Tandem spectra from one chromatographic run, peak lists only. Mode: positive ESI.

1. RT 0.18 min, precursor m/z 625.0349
LARGE (> 20 %): m/z 622.0282 623.0308
MEDIUM (5–20 %): m/z 477.9883 540.0042 541.0068 558.0162
SMALL (≤ 5 %): m/z 269.9362 287.9466 289.9438 291.9355 309.9488 329.9556 331.9537 333.9525 351.9590 353.9541 371.9654 393.9693 394.9716 413.9759 415.9707 455.9870 457.9829 475.9933 478.9898 559.0167

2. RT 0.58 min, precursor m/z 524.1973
LARGE (> 20 %): m/z 152.0564 165.0528 182.0809
MEDIUM (5–20 %): m/z 123.0462 136.0743 147.0450 346.0544
SMALL (≤ 5 %): m/z 94.0434 96.0458 119.0475 124.0456 130.0507 135.0280 137.0269 137.0793 138.0903 145.0556 149.0256 152.0987 153.0585 166.0598 176.0368 177.0281 178.0373 183.0849 188.0707 196.0198 214.1537 222.0404 231.1270 238.0442 241.0865 242.1961 284.1806 347.0443 398.0723

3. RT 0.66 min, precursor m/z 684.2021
LARGE (> 20 %): m/z 152.0552 160.0739 177.1008 231.0452 322.1286 339.1546 340.1514 346.0586 622.0280
MEDIUM (5–20 %): m/z 109.9101 126.0683 137.0642 153.0539 162.0974 179.0523 181.0533 210.0435 215.0569 233.0591 257.0761 259.0885 310.1393 320.0581 323.1346 336.0774 338.0669 377.1223 408.1026 409.0792 427.0855 481.1032 524.1105 538.1218 558.1768 610.1373 623.0374

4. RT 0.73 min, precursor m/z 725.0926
LARGE (> 20 %): m/z 104.0699 622.0261
MEDIUM (5–20 %): m/z 86.0624 87.0465 136.0598 348.0777 540.0007 622.1602 623.0331
SMALL (≤ 5 %): m/z 87.0720 104.0929 105.0708 105.0904 106.0752 152.0607 179.0565 211.0258 250.0034 294.0082 349.0839 365.1084 408.1267 416.9589 425.0080 429.1787 465.0429 483.0076 494.0028 558.0077 621.8824 623.3101 624.0287 626.6318 630.2555 722.2474 722.9170

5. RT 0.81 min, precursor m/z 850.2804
LARGE (> 20 %): m/z 152.0565 163.0385 284.0967
MEDIUM (5–20 %): m/z 153.0567 285.1039 355.1011
SMALL (≤ 5 %): m/z 110.0352 123.0247 135.0303 156.0836 164.0429 167.0406 175.1152 187.0633 195.0190 216.0670 228.0781 281.1588 284.1854 287.0572 287.0876 288.0473 304.0905 306.0848 360.2334 377.1146 443.1935 461.0980 476.1207 580.1960 582.2381 590.1878 599.0443 620.0344 668.1310 673.1153

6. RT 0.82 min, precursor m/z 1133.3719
LARGE (> 20 %): m/z 152.0561 284.0997
MEDIUM (5–20 %): m/z 148.0614 153.0528 163.0328 170.0789 268.1178 286.1046 322.0525 489.1052 549.1566 568.1785 572.1541 652.0889 673.2082 689.1342
SMALL (≤ 5 %): m/z 109.0488 112.0530 136.0535 175.1152 205.0920 213.0177 269.0626 276.1007 285.0977 339.0633 343.0240 361.9980 519.0655 527.1237 567.1879 571.0903 589.1701 611.3610 629.1478 853.0740

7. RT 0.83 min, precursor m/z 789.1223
LARGE (> 20 %): m/z 151.0749 168.1016 622.0274
MEDIUM (5–20 %): m/z 152.0780 623.0301
SMALL (≤ 5 %): m/z 91.0560 112.0488 119.0482 136.0512 152.0576 153.0808 169.1061 415.9724 477.9902 540.0081 621.3718 622.1771 624.0296

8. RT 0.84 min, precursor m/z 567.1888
LARGE (> 20 %): m/z 152.0559
MEDIUM (5–20 %): m/z 97.0246 112.0522 114.9700 135.0296 145.0477 153.0565 195.0801 235.0032 284.0965 298.1823 346.0348
SMALL (≤ 5 %): m/z 109.0633 134.0478 136.0684 154.1841 177.0571 178.0586 185.0454 187.0279 209.0576 217.0794 227.1481 232.0409 250.0097 261.9512 279.0556 281.0254 283.0189 287.0538 297.0023 301.1182 301.9918 318.0954 362.0017 517.3409

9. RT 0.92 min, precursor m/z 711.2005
LARGE (> 20 %): m/z 120.0796 166.0850
MEDIUM (5–20 %): m/z 121.0816 167.0875
SMALL (≤ 5 %): m/z 103.0543 131.0502 149.0593 150.0547 152.0540 168.0883 339.0740 383.0874 385.0802 622.0255

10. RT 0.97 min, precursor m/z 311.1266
LARGE (> 20 %): m/z 120.0795 166.0859
MEDIUM (5–20 %): m/z 103.0567 107.0495 110.0295 121.0819 124.0767 131.0486 163.0363 164.0412 166.0466 221.1006
SMALL (≤ 5 %): m/z 84.0302 87.0665 91.0721 94.0184 100.0746 104.0697 112.0523 116.0321 118.0433 126.0557 129.0862 134.0281 136.0626 137.0619 149.0624 152.0358 156.1109 167.0515 167.0900 174.0853 181.0640 184.0616 213.1184 266.1022

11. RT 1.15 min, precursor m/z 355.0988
LARGE (> 20 %): m/z 135.0434 163.0379
MEDIUM (5–20 %): m/z 86.0596 87.0585 89.0437 107.0464 110.0680 117.0306 120.0908 128.0744 129.1015 133.1048 135.0873 141.0982 145.0278 146.0303 152.0587 156.0653 164.0393 165.1188 172.0778 178.0557 181.1084 182.0220 186.0546 198.0562 205.0395 213.9868 215.1431 241.0790 257.0810 269.1230 295.0814 305.6776 315.1887 345.2424

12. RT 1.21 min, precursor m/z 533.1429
LARGE (> 20 %): m/z 116.0172 162.0223 163.0386 164.0427 179.0484 268.0805
MEDIUM (5–20 %): m/z 118.0132 118.0412 127.0937 129.1079 135.0412 140.0343 145.0242 146.0793 148.0639 154.1225 157.1303 165.0586 169.1068 178.0932 181.0485 195.0191 197.0988 201.1334 213.0978 219.0305 267.9647 269.0812 277.0068 297.0618 315.1000 325.8303 330.1298 352.1117 530.3065 531.3132

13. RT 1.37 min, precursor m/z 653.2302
LARGE (> 20 %): m/z 353.1446 354.1467 491.1761 492.1810
MEDIUM (5–20 %): m/z 167.0333 238.0816 290.1122 622.0223 653.2285
SMALL (≤ 5 %): m/z 87.0442 97.0246 116.0708 127.0376 130.0526 147.0752 152.0544 168.0633 239.0857 248.1520 287.9574 291.1194 295.1275 308.1240 327.0504 335.1298 336.1224 351.1652 352.1359 355.1473 376.1145 405.1117 456.9998 457.0763 493.1804 581.8207 623.0302

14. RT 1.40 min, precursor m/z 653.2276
LARGE (> 20 %): m/z 238.0809 353.1433 354.1477 491.1748 492.1811 622.0284 653.2249
MEDIUM (5–20 %): m/z 116.0717 130.0463 152.0604 167.0329 175.1160 177.0177 179.0469 239.0809 290.1167 306.1037 308.1266 317.0784 352.1338 355.1496 376.1230 489.9542 493.1825 533.1797 623.0311 635.2287
SMALL (≤ 5 %): m/z 112.0518 140.0436 163.0430 237.0686 347.0720 358.6953 446.1660 489.1579 498.0436

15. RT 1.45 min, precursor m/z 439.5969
LARGE (> 20 %): m/z 112.0507 136.0609
MEDIUM (5–20 %): m/z 84.0868 97.0275 98.0324 113.0544 125.0665 137.0630 138.0538 150.0660 165.9580 181.0561 208.0657 226.0802 231.0819 250.0888 288.0420 332.2430 348.0706
SMALL (≤ 5 %): m/z 96.0303 110.0750 136.0967 165.0090 165.0729 166.0890 174.0513 178.0163 179.0817 190.0668 207.0731 218.0621 227.0868 260.9933 285.1606 335.0723 387.2600

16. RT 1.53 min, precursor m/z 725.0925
LARGE (> 20 %): m/z 104.0697 622.0291 623.0309
MEDIUM (5–20 %): m/z 86.0613 87.0428 105.0755 106.0734 176.1271 191.9849 208.0556 359.0873 477.9896 540.0043 553.1105 558.0143 622.1318 624.0335 644.0145
SMALL (≤ 5 %): m/z 87.0684 102.0893 111.0429 146.0024 213.1339 221.0376 315.1468 349.0716 365.1031 369.0383 415.0368 449.0269 456.1375 464.9531 548.9565 620.3664 646.1485 692.0554

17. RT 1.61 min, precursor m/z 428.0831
LARGE (> 20 %): m/z 112.0507
MEDIUM (5–20 %): m/z 86.0952 87.0981 90.9494 95.0217 97.0269 97.0482 98.0360 99.0426 113.0517 117.0582 129.1079 134.0663 134.1055 136.0605 153.0481 160.0660 167.0304 169.0490 180.0825 182.0447 186.0016 187.1069 193.0481 197.9512 201.0686 219.0909 231.9926 232.0925 244.1218 292.0682 292.9184 327.1488 336.8617 349.0382 382.0461

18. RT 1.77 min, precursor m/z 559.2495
LARGE (> 20 %): m/z 188.0705 205.0964
MEDIUM (5–20 %): m/z 146.0595 159.0900 189.0728
SMALL (≤ 5 %): m/z 118.0661 132.0790 144.0797 170.0578 190.1254 206.1010 252.0839

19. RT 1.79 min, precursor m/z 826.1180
LARGE (> 20 %): m/z 188.0702 205.0970 622.0291
MEDIUM (5–20 %): m/z 623.0318
SMALL (≤ 5 %): m/z 146.0597 159.0921 189.0730 206.0992 227.0783 540.0062 624.0319

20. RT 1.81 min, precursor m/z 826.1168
LARGE (> 20 %): m/z 188.0700 622.0281
MEDIUM (5–20 %): m/z 189.0729 205.0965 623.0300
SMALL (≤ 5 %): m/z 146.0586 159.0903 206.0998 227.0784 540.0037 624.0312

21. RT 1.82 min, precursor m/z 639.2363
LARGE (> 20 %): m/z 188.0705 205.0986
MEDIUM (5–20 %): m/z 146.0598 189.0723 206.0989
SMALL (≤ 5 %): m/z 117.0598 118.0657 130.0628 131.0036 132.0824 137.0574 144.0784 147.0636 148.0978 159.0900 159.1341 160.0949 170.0606 179.0551 190.0779 207.7690 230.1140 259.0150 277.0245 313.0764 315.0074 398.0833 402.0740 434.1506 444.0915 446.0797 447.0756 461.1102 463.1071 464.1053 622.0447

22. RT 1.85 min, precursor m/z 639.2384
LARGE (> 20 %): m/z 188.0706 205.0964
MEDIUM (5–20 %): m/z 122.0387 130.0689 136.0583 137.0621 144.0796 146.0587 159.0898 189.0719 206.0978 320.0279 446.0801 463.1088 622.0328
SMALL (≤ 5 %): m/z 98.9833 118.0658 132.0767 191.9851 205.9930 209.0493 216.8893 277.0118 282.1134 297.0918 303.1439 315.0697 333.0504 357.2136 363.0887 429.0610 462.0853 476.2630 478.1133 491.2276 623.0391

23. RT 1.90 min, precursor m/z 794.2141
LARGE (> 20 %): m/z 152.0562
MEDIUM (5–20 %): m/z 113.0322 153.0592 188.0671 227.0651 439.0746
SMALL (≤ 5 %): m/z 85.0285 97.0291 109.0323 135.0266 158.0599 181.0538 183.0629 191.0447 195.0053 205.1029 206.1055 209.0550 211.0587 220.0504 228.0570 231.0790 231.1243 243.0433 245.0742 309.0342 327.0464 332.1079 364.0592 377.9649 389.0660 404.1242 440.0852 590.1196 591.1273 649.2103

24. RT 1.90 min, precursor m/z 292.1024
LARGE (> 20 %): m/z 192.0655
MEDIUM (5–20 %): m/z 95.0683 107.0503 111.0118 111.0807 120.0821 122.0619 126.0201 129.0193 136.0722 138.0181 140.0727 143.0409 150.0208 164.0701 164.1036 165.0726 166.0861 168.0643 169.0952 176.0269 182.0824 186.0801 188.0733 193.0676 194.0674 196.1148 200.0901 210.0764 228.0887 246.0930 267.0803 269.8789
SMALL (≤ 5 %): m/z 150.0619 157.0366 175.0233

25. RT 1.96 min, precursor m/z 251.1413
LARGE (> 20 %): m/z 135.0442 145.0285 163.0400
MEDIUM (5–20 %): m/z 89.0393 117.0336 164.0421
SMALL (≤ 5 %): m/z 107.0490 118.0368 136.0470 146.0316 234.1121

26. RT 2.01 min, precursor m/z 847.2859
LARGE (> 20 %): m/z 97.0255 136.0601 250.0950 251.1388 268.1024 269.1114 348.0650 462.1005 463.1003 597.1570
MEDIUM (5–20 %): m/z 137.0646 164.0427 181.0538 181.1581 206.9247 233.0906 235.1107 251.0804 252.1483 268.1670 270.1133 307.0723 309.0395 309.1105 327.0497 330.0588 331.0624 349.0426 349.0745 464.1125 508.1037 579.1410 596.1829 598.1483 599.1766 619.1450

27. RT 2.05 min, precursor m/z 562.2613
LARGE (> 20 %): m/z 180.0874
MEDIUM (5–20 %): m/z 163.0382 181.0909 251.1389 312.1270
SMALL (≤ 5 %): m/z 89.1082 110.0688 145.0335 145.0647 154.0609 164.0410 166.0392 174.0487 179.9342 180.0570 180.1809 182.0969 188.0629 199.0410 224.0723 234.1171 244.0226 252.1416 269.1575 277.1229 311.0674 313.1285 313.2138 314.1223 323.0744 326.0746 339.1870 343.0944 366.2022 387.0216 430.2674

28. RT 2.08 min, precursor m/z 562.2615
LARGE (> 20 %): m/z 180.0875 251.1391
MEDIUM (5–20 %): m/z 163.0397 181.0906 234.1121 252.1405 312.1313
SMALL (≤ 5 %): m/z 89.1063 115.0824 117.0314 134.0503 135.0374 136.0606 137.0831 159.0188 164.0486 165.1650 173.1240 177.7830 180.1397 180.1806 202.0794 215.1505 219.1029 223.0170 231.0488 235.1145 253.1478 262.9856 312.8374 314.1364 325.0773 331.0338 334.1705 399.0440 500.1966

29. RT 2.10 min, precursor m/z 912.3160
LARGE (> 20 %): m/z 162.0200 179.0486 233.0590 251.1403 308.0909 309.0934 662.1844 663.1868
MEDIUM (5–20 %): m/z 89.1091 163.0402 164.0171 181.0483 241.0778 246.0583 252.1470 270.0587 273.1138 291.0724 297.0646 308.2021 310.0849 311.1061 329.0509 330.9255 355.1040 356.1061 533.1368 555.9768 603.0914 663.3508 664.1956 665.1894 667.0022 701.1218 707.1658 816.0628

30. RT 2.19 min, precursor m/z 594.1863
LARGE (> 20 %): m/z 147.0442 148.0448 152.0570 163.0390 251.1406 275.0946 276.0955 293.1015
MEDIUM (5–20 %): m/z 83.0562 91.0580 110.0312 110.0771 123.0415 139.0409 155.0249 166.8121 180.0383 186.0695 187.0717 189.0404 193.0528 201.0928 214.0513 215.0767 216.0702 226.0426 229.0823 231.0900 232.0561 243.1041 249.0113 252.1389 277.7919 294.1076 347.1170 483.9789

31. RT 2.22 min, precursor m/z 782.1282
LARGE (> 20 %): m/z 144.0799 161.1059 622.0297
MEDIUM (5–20 %): m/z 145.0816 162.1054 623.0453
SMALL (≤ 5 %): m/z 72.0354 117.0679 121.0238 141.0692 142.0937 143.8387 144.8707 146.0813 146.1227 160.0945 161.0033 162.0216 163.1092 190.0532 197.0515 220.1105 222.0914 231.0578 233.0691 234.1124 273.1227 283.0326 285.0432 309.0908 360.1207 436.0775 483.0169 487.1816 601.1541 628.0469

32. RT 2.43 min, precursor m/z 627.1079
LARGE (> 20 %): m/z 127.0544 161.0626 173.0559 305.0553 542.0178 624.0338 625.0341
MEDIUM (5–20 %): m/z 81.0375 109.9978 131.9521 163.0379 167.0367 175.0390 207.0795 212.0642 224.0692 227.0944 284.9357 289.9505 296.9512 303.0607 306.0654 308.0936 333.9559 383.0885 385.0812 385.1266 394.9648 415.9651 479.9924 573.7393 622.0237 623.0339 623.2076 623.2423 623.4210

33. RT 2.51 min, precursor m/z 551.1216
LARGE (> 20 %): m/z 135.0420 145.0272 163.0384
MEDIUM (5–20 %): m/z 129.1146 146.0284 164.0403 200.9865 213.0085 218.9991 237.0056 249.0239 255.0151 273.0323 315.0275 333.0181 365.0584 375.0443 393.0492 394.0554 411.0594 429.0674 430.0636 523.0607
SMALL (≤ 5 %): m/z 117.0338 136.0497 162.1657 197.0891 231.0135 256.0173 299.0379 321.0670 409.0231 417.0443 508.0816 529.1161 549.1101

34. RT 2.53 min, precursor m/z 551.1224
LARGE (> 20 %): m/z 163.0386
MEDIUM (5–20 %): m/z 59.9095 89.0414 101.0393 107.0482 117.0333 135.0431 145.0273 164.0414 165.0506 213.0187 218.9962 237.0058 255.0185 273.0292 305.0346 311.0197 315.0150 323.0403 333.0255 341.0511 343.0204 347.0433 349.0547 361.0521 375.0318 393.0453 394.0508 411.0549 429.0694 430.0776 481.0738
SMALL (≤ 5 %): m/z 165.0983 299.0448 324.0668 506.0787

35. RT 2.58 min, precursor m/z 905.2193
LARGE (> 20 %): m/z 163.0383 747.1425
MEDIUM (5–20 %): m/z 164.0412 411.0610 551.1257 551.6268 555.0750 748.1472 749.1476 765.1581
SMALL (≤ 5 %): m/z 135.0442 145.0272 165.0780 177.0387 310.0020 355.0258 374.1975 375.0326 379.0750 391.0424 403.2052 411.0968 531.0756 533.0662 549.6183 552.0076 552.1218 567.0965 574.0888 585.1101 729.1315 730.1440 750.1599 751.1260 766.1630 766.2262

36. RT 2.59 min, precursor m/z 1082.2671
LARGE (> 20 %): m/z 163.0390 377.0820 747.1402
MEDIUM (5–20 %): m/z 145.0311 164.0405 215.0544 355.0986 378.0799 395.0501 411.0635 551.1195 551.6226 558.0926 729.1226 748.1404 749.1565 765.1451 939.2587
SMALL (≤ 5 %): m/z 117.0345 165.0439 175.1232 208.9629 327.0626 360.1846 370.8741 376.0421 505.1311 508.7618 521.4922 550.7375 552.1149 729.2407 747.4224 751.1926 766.1588 939.2152

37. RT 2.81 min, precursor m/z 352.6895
LARGE (> 20 %): m/z 163.0385
MEDIUM (5–20 %): m/z 104.0535 107.0503 117.0326 127.0858 129.1004 135.0418 135.9121 138.1162 141.0985 143.1217 145.0295 147.0687 154.1546 155.0471 164.0704 165.9042 166.0807 175.0784 180.1102 181.0427 184.1176 186.0965 188.0628 191.0824 196.0507 196.1063 198.1302 199.0465 199.1054 209.0888 226.1134 246.0985 328.2395 331.2362 338.2156

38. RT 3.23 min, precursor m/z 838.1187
LARGE (> 20 %): m/z 144.0803 217.0973 622.0283
MEDIUM (5–20 %): m/z 623.0306
SMALL (≤ 5 %): m/z 145.0827 218.0996 540.0026 624.0321

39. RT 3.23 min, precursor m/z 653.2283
LARGE (> 20 %): m/z 353.1454 354.1506 491.1764 492.1807
MEDIUM (5–20 %): m/z 144.0790 175.1192 210.0855 217.0944 238.0783 290.1119 335.1342 355.1499 360.1017 534.1733 622.0367 653.2335
SMALL (≤ 5 %): m/z 133.1035 143.1289 158.0904 168.0545 168.0806 176.1193 222.0513 229.0704 244.0381 273.0514 304.1833 307.1346 347.0761 351.1656 351.2447 352.1360 354.0526 395.9968 493.1803 493.3230

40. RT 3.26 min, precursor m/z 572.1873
LARGE (> 20 %): m/z 144.0807 217.0962
MEDIUM (5–20 %): m/z 145.0824 218.0973
SMALL (≤ 5 %): m/z 121.0654 130.0587 136.0569 143.0806 146.0578 150.0619 152.9375 156.0504 160.9755 163.0372 165.0539 170.1388 171.0896 173.1076 188.0651 196.0965 202.0493 217.2614 219.0822 225.0825 232.0582 274.0672 274.0982 287.1149 292.0753 293.0786 295.1040 329.1986 349.0162 412.0612 490.0298 555.1424

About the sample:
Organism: Solanum tuberosum
Acquired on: maXis Impact
Sample: method: C18 reversed-phase, positive polarity, maXis Impact; treatment: Steamed; flesh color: Purple; strain: Purple Majesty; material: potato tuber
Study: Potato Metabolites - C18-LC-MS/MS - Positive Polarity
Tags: Potato metabolites
Repository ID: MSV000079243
